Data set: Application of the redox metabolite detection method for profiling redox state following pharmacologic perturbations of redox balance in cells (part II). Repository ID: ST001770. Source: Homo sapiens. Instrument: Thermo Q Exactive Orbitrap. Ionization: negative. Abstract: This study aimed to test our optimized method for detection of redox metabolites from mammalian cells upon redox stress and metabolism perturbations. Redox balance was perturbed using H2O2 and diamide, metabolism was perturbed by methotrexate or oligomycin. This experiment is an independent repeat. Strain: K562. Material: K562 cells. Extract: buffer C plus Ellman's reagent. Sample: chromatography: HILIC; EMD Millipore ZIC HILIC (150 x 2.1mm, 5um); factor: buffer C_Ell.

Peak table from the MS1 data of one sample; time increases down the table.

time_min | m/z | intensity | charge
10.68 | 390.901 | 9.0e5 | -
10.68 | 196.951 | 7.4e5 | -
10.68 | 412.870 | 3.9e5 | 1
10.68 | 118.952 | 2.2e5 | -
10.68 | 246.073 | 1.8e5 | -
10.68 | 436.829 | 1.8e5 | -
10.68 | 586.855 | 1.3e5 | -
10.68 | 608.837 | 1.2e5 | -
10.68 | 478.923 | 1.1e5 | -
10.68 | 510.845 | 1.0e5 | -
10.68 | 632.785 | 1.0e5 | -
10.68 | 330.871 | 9.1e4 | -
10.68 | 312.172 | 8.1e4 | -
10.68 | 374.958 | 6.9e4 | -
10.68 | 472.934 | 6.2e4 | -
10.68 | 366.069 | 5.9e4 | -
10.70 | 319.038 | 5.7e5 | -
10.70 | 276.980 | 8.8e4 | -
10.70 | 378.982 | 6.1e4 | -
10.72 | 510.862 | 3.2e5 | -
10.72 | 488.878 | 3.1e5 | -
10.72 | 96.973 | 2.9e5 | -
10.72 | 308.058 | 1.6e5 | -
10.72 | 115.040 | 1.2e5 | -
10.72 | 574.938 | 9.3e4 | -
10.72 | 473.081 | 9.2e4 | -
10.72 | 382.551 | 7.9e4 | -
10.72 | 416.842 | 6.6e4 | -
10.72 | 302.052 | 6.3e4 | -
10.72 | 374.997 | 6.3e4 | -
10.72 | 239.140 | 6.3e4 | -
10.72 | 222.058 | 6.1e4 | -
10.74 | 296.895 | 1.0e5 | -
10.74 | 364.945 | 6.9e4 | -
10.75 | 96.966 | 3.4e5 | -
10.75 | 194.938 | 3.4e5 | -
10.75 | 319.012 | 2.6e5 | 1
10.75 | 338.989 | 1.7e5 | -
10.75 | 238.977 | 1.1e5 | -
10.75 | 502.952 | 1.1e5 | -
10.75 | 250.972 | 1.1e5 | -
10.75 | 318.016 | 1.0e5 | -
10.75 | 316.910 | 9.3e4 | -
10.75 | 330.880 | 9.3e4 | -
10.75 | 556.789 | 7.7e4 | -
10.75 | 414.869 | 7.7e4 | -
10.75 | 96.944 | 7.6e4 | -
10.75 | 728.798 | 7.5e4 | -
10.75 | 397.891 | 6.9e4 | -
10.75 | 519.205 | 6.7e4 | -
10.75 | 269.027 | 6.4e4 | -
10.75 | 434.852 | 6.3e4 | -
10.75 | 646.787 | 6.0e4 | -
10.75 | 595.950 | 5.9e4 | -
10.77 | 294.928 | 2.0e5 | -
10.77 | 348.026 | 1.1e5 | -
10.79 | 135.019 | 1.1e6 | -
10.79 | 299.015 | 6.6e5 | -
10.79 | 274.025 | 5.0e5 | -
10.79 | 116.007 | 4.2e5 | -
10.79 | 349.023 | 4.0e5 | 1
10.79 | 178.940 | 3.7e5 | -
10.79 | 72.993 | 2.6e5 | -
10.79 | 421.227 | 2.5e5 | -
10.79 | 423.162 | 2.3e5 | 1
10.79 | 398.887 | 2.2e5 | -
10.79 | 333.028 | 2.1e5 | -
10.79 | 351.038 | 2.1e5 | -
10.79 | 230.991 | 2.0e5 | -
10.79 | 387.118 | 1.8e5 | 1
10.79 | 624.804 | 1.7e5 | -
10.79 | 176.928 | 1.7e5 | -
10.79 | 195.951 | 1.6e5 | -
10.79 | 238.012 | 1.6e5 | -
10.79 | 398.957 | 1.3e5 | -
10.79 | 119.017 | 1.1e5 | -
10.79 | 437.178 | 1.1e5 | -
10.79 | 323.063 | 1.1e5 | -
10.79 | 252.973 | 1.1e5 | -
10.79 | 403.556 | 9.0e4 | 2
10.79 | 106.023 | 8.7e4 | -
10.79 | 309.047 | 8.5e4 | -
10.79 | 225.062 | 7.7e4 | -
10.79 | 421.007 | 6.8e4 | -
10.79 | 654.767 | 6.5e4 | -
10.79 | 496.933 | 6.0e4 | -
10.81 | 532.843 | 2.9e5 | -
10.81 | 290.982 | 1.3e5 | -
10.81 | 285.019 | 1.2e5 | -
10.81 | 454.977 | 1.1e5 | -
10.81 | 296.983 | 1.0e5 | -
10.81 | 429.021 | 9.3e4 | -
10.81 | 427.055 | 7.4e4 | -
10.82 | 91.022 | 9.6e5 | -
10.82 | 334.880 | 5.3e5 | 1
10.82 | 177.004 | 5.3e5 | -
10.82 | 125.025 | 5.1e5 | -
10.82 | 359.120 | 4.5e5 | 1
10.82 | 201.038 | 4.3e5 | -
10.82 | 141.020 | 3.6e5 | -
10.82 | 434.865 | 3.5e5 | -
10.82 | 325.185 | 2.9e5 | 1
10.82 | 397.081 | 2.6e5 | -
10.82 | 630.822 | 2.5e5 | -
10.82 | 285.997 | 2.3e5 | -
10.82 | 321.064 | 2.3e5 | -
10.82 | 377.014 | 2.3e5 | -
10.82 | 361.019 | 2.2e5 | -
10.82 | 96.974 | 2.0e5 | -
10.82 | 336.888 | 2.0e5 | -
10.82 | 526.824 | 1.9e5 | -
10.82 | 193.036 | 1.8e5 | -
10.82 | 314.994 | 1.7e5 | -
10.82 | 226.012 | 1.6e5 | -
10.82 | 177.041 | 1.6e5 | -
10.82 | 335.990 | 1.5e5 | -
10.82 | 476.959 | 1.5e5 | -
10.82 | 345.024 | 1.4e5 | -
10.82 | 215.033 | 1.4e5 | -
10.82 | 199.001 | 1.1e5 | -
10.82 | 379.029 | 9.9e4 | -
10.82 | 118.999 | 9.6e4 | -
10.82 | 401.016 | 8.3e4 | -
10.82 | 314.980 | 8.3e4 | -
10.82 | 396.961 | 7.8e4 | -
10.82 | 314.893 | 7.3e4 | -
10.82 | 263.039 | 7.1e4 | -
10.82 | 317.032 | 6.9e4 | -
10.82 | 652.804 | 6.7e4 | -
10.82 | 299.003 | 6.5e4 | -
10.86 | 445.054 | 9.0e5 | 1
10.86 | 273.002 | 5.6e5 | -
10.86 | 179.049 | 4.9e5 | -
10.86 | 254.913 | 4.7e5 | -
10.86 | 96.960 | 3.6e5 | -
10.86 | 159.030 | 3.0e5 | -
10.86 | 311.169 | 2.9e5 | 1
10.86 | 492.942 | 2.0e5 | -
10.86 | 170.997 | 2.0e5 | -
10.86 | 174.017 | 2.0e5 | -
10.86 | 143.035 | 1.7e5 | -
10.86 | 409.146 | 1.7e5 | -
10.86 | 365.054 | 1.5e5 | -
10.86 | 235.014 | 1.5e5 | -
10.86 | 358.126 | 1.5e5 | -
10.86 | 312.978 | 1.4e5 | -
10.86 | 304.992 | 1.4e5 | -
10.86 | 339.201 | 1.3e5 | -
10.86 | 351.058 | 1.2e5 | -
10.86 | 123.009 | 1.2e5 | -
10.86 | 256.237 | 1.0e5 | -
10.86 | 178.992 | 9.8e4 | -
10.86 | 200.986 | 9.4e4 | -
10.86 | 275.041 | 9.2e4 | -
10.86 | 394.068 | 9.0e4 | -
10.86 | 223.029 | 9.0e4 | -
10.86 | 230.997 | 8.5e4 | -
10.86 | 142.999 | 7.5e4 | -
10.86 | 264.952 | 7.3e4 | -
10.86 | 254.698 | 7.3e4 | -
10.86 | 309.102 | 7.2e4 | -
10.86 | 379.070 | 7.0e4 | -
10.86 | 412.958 | 6.8e4 | -
10.86 | 92.022 | 6.7e4 | -
10.86 | 278.052 | 6.3e4 | -
10.88 | 236.903 | 2.1e5 | -
10.90 | 387.011 | 1.0e6 | 1
10.90 | 395.065 | 2.4e5 | 1
10.90 | 367.053 | 1.7e5 | 1
10.90 | 270.986 | 1.7e5 | -
10.90 | 600.964 | 1.6e5 | -
10.90 | 417.008 | 1.4e5 | -
10.90 | 370.980 | 1.3e5 | -
10.90 | 494.976 | 9.5e4 | -
10.90 | 353.508 | 8.8e4 | -
10.90 | 385.063 | 8.6e4 | -
10.90 | 481.003 | 8.1e4 | -
10.90 | 396.993 | 7.0e4 | -
10.90 | 698.944 | 6.3e4 | -
10.90 | 321.047 | 6.3e4 | -
10.92 | 502.986 | 1.7e5 | -
10.93 | 261.008 | 8.7e5 | 1
10.93 | 173.009 | 6.0e5 | -
10.93 | 603.967 | 2.7e5 | 1
10.93 | 312.464 | 2.0e5 | 2
10.93 | 708.026 | 1.9e5 | -
10.93 | 365.037 | 1.2e5 | -
10.93 | 745.898 | 1.1e5 | -
10.93 | 536.041 | 1.1e5 | -
10.93 | 647.920 | 8.0e4 | -
10.93 | 393.906 | 6.3e4 | -
10.97 | 723.915 | 4.3e5 | 1
10.97 | 203.068 | 2.8e5 | -
10.97 | 571.107 | 2.7e5 | 1
10.97 | 425.040 | 2.5e5 | -
10.97 | 182.997 | 2.4e5 | -
10.97 | 497.056 | 1.7e5 | -
10.97 | 226.996 | 1.6e5 | -
10.97 | 405.010 | 1.3e5 | -
10.97 | 565.963 | 8.6e4 | -
